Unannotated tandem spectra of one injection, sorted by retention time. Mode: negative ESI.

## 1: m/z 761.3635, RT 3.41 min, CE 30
Vs over 50%:
701.3547, 673.3231
S 15 to 50%:
415.1309, 399.1323, 397.1310, 397.1216

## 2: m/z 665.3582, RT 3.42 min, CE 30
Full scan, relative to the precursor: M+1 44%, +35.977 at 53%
Vs over 50%:
621.3298
M 4 to 15%:
621.3986, 603.3096, 508.2857, 437.2388, 436.2211
W up to 4%:
621.2955

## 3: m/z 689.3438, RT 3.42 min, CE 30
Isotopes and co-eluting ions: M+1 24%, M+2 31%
Vs over 50%:
415.1508, 397.1399
S 15 to 50%:
275.1968

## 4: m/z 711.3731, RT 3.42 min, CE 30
Vs over 50%:
397.1349
S 15 to 50%:
651.3494, 415.1458
M 4 to 15%:
711.3698, 709.3144, 253.2135
W up to 4%:
305.0762

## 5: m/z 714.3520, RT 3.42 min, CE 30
Vs over 50%:
654.3873, 398.1336, 397.1306
S 15 to 50%:
416.1476, 415.1460, 398.1529
M 4 to 15%:
416.1650, 399.1588, 397.1632, 61.9886
W up to 4%:
306.0979, 256.2220, 101.0234

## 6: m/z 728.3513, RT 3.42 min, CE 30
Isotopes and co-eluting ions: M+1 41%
Vs over 50%:
665.3624, 621.3293
M 4 to 15%:
436.2417, 61.9905

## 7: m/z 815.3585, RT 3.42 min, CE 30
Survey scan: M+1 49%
Vs over 50%:
695.3189, 695.2910
S 15 to 50%:
755.3276
M 4 to 15%:
695.3759, 437.1038, 357.2008, 141.0216, 141.0130

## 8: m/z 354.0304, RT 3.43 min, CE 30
Vs over 50%:
178.9757, 115.0383, 60.9777
S 15 to 50%:
147.0115, 102.0011, 61.9930

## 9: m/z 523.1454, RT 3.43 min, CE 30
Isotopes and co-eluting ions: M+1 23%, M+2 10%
Vs over 50%:
148.0045
S 15 to 50%:
120.0084
M 4 to 15%:
70.0311

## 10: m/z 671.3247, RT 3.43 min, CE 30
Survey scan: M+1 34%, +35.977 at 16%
Vs over 50%:
415.1459
S 15 to 50%:
397.1293
M 4 to 15%:
273.1835, 229.1948
W up to 4%:
161.0416, 119.0311

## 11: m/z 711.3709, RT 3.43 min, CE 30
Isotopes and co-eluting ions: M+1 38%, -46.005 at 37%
Vs over 50%:
397.1307
S 15 to 50%:
651.3488, 415.1421
M 4 to 15%:
253.2171
W up to 4%:
675.3544, 397.2266, 305.0811

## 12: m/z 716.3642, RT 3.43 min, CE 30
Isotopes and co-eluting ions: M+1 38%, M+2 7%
Vs over 50%:
716.3600, 397.1349, 61.9889

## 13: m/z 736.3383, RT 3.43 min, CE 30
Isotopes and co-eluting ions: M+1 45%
Vs over 50%:
61.9886
M 4 to 15%:
736.3282, 676.3696, 676.3352, 400.1298, 399.1322, 398.1276, 397.1369
W up to 4%:
736.3466, 417.1513, 416.1394, 415.1504, 398.1484, 305.0958, 277.2153

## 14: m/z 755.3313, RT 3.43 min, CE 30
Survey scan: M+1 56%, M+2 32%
Vs over 50%:
695.3130
S 15 to 50%:
695.2885
M 4 to 15%:
397.1176
W up to 4%:
673.3156, 437.1304, 437.1161

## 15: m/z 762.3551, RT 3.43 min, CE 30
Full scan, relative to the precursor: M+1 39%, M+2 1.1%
Vs over 50%:
61.9884
S 15 to 50%:
397.1198

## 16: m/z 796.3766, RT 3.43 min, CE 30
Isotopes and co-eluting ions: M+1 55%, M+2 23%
Vs over 50%:
122.0238
S 15 to 50%:
654.3793, 397.1371, 397.1227

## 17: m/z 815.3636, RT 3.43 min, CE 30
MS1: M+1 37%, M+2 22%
Vs over 50%:
695.3074
S 15 to 50%:
141.0208
M 4 to 15%:
755.3405, 397.1382
W up to 4%:
695.3592

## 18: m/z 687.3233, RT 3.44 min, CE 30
Vs over 50%:
687.3513, 687.3071

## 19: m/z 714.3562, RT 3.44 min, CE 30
Vs over 50%:
654.3558, 398.1341, 397.1381, 61.9898
S 15 to 50%:
714.3667, 654.3911, 416.1456, 415.1494
M 4 to 15%:
397.1833

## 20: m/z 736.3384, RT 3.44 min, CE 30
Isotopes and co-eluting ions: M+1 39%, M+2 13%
Vs over 50%:
61.9889
M 4 to 15%:
736.3414, 676.3572, 398.1324, 397.1323
W up to 4%:
415.1502, 400.1422, 399.1308

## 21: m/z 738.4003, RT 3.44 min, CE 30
Vs over 50%:
61.9891
S 15 to 50%:
398.1432, 276.1988
M 4 to 15%:
678.3848, 678.3500, 415.1400
W up to 4%:
280.2340, 45.9941

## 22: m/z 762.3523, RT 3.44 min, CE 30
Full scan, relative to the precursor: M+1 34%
Vs over 50%:
61.9876
S 15 to 50%:
301.2134
M 4 to 15%:
398.1222

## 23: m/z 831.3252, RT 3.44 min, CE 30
Vs over 50%:
711.2789
M 4 to 15%:
771.3401, 771.2964, 673.3372, 513.1174

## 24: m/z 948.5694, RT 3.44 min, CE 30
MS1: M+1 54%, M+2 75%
Vs over 50%:
948.5787
S 15 to 50%:
948.5301

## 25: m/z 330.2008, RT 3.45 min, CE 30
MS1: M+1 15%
Vs over 50%:
300.1841, 169.0920, 61.9877

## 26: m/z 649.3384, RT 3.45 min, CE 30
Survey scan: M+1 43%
Vs over 50%:
397.1321
S 15 to 50%:
397.1139
M 4 to 15%:
415.1280, 251.2051, 235.0806

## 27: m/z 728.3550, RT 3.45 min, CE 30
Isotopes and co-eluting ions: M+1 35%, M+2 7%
Vs over 50%:
621.3289
S 15 to 50%:
665.3811
M 4 to 15%:
665.4045, 621.3698, 508.3208, 61.9887

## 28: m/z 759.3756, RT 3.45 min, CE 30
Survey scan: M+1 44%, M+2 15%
Vs over 50%:
397.1314
S 15 to 50%:
699.3544, 415.1422, 301.2206
W up to 4%:
305.0861, 253.0981, 119.0348

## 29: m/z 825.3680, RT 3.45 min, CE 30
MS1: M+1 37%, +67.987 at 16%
Vs over 50%:
151.0247

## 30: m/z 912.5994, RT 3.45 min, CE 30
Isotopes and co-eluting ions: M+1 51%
Vs over 50%:
912.6049
W up to 4%:
179.0617

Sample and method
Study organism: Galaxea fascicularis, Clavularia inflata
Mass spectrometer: ABI Sciex 6600 TripleTOF
Study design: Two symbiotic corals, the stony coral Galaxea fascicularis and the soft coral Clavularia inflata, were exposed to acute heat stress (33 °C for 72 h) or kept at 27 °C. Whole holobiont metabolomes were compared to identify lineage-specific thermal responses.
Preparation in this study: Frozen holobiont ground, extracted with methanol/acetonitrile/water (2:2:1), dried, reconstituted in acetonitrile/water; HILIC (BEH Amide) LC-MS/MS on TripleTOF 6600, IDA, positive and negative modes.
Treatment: heat stress (33 °C)
Time: 72 h
Method: HILIC, negative mode
Material: whole coral holobiont
Project: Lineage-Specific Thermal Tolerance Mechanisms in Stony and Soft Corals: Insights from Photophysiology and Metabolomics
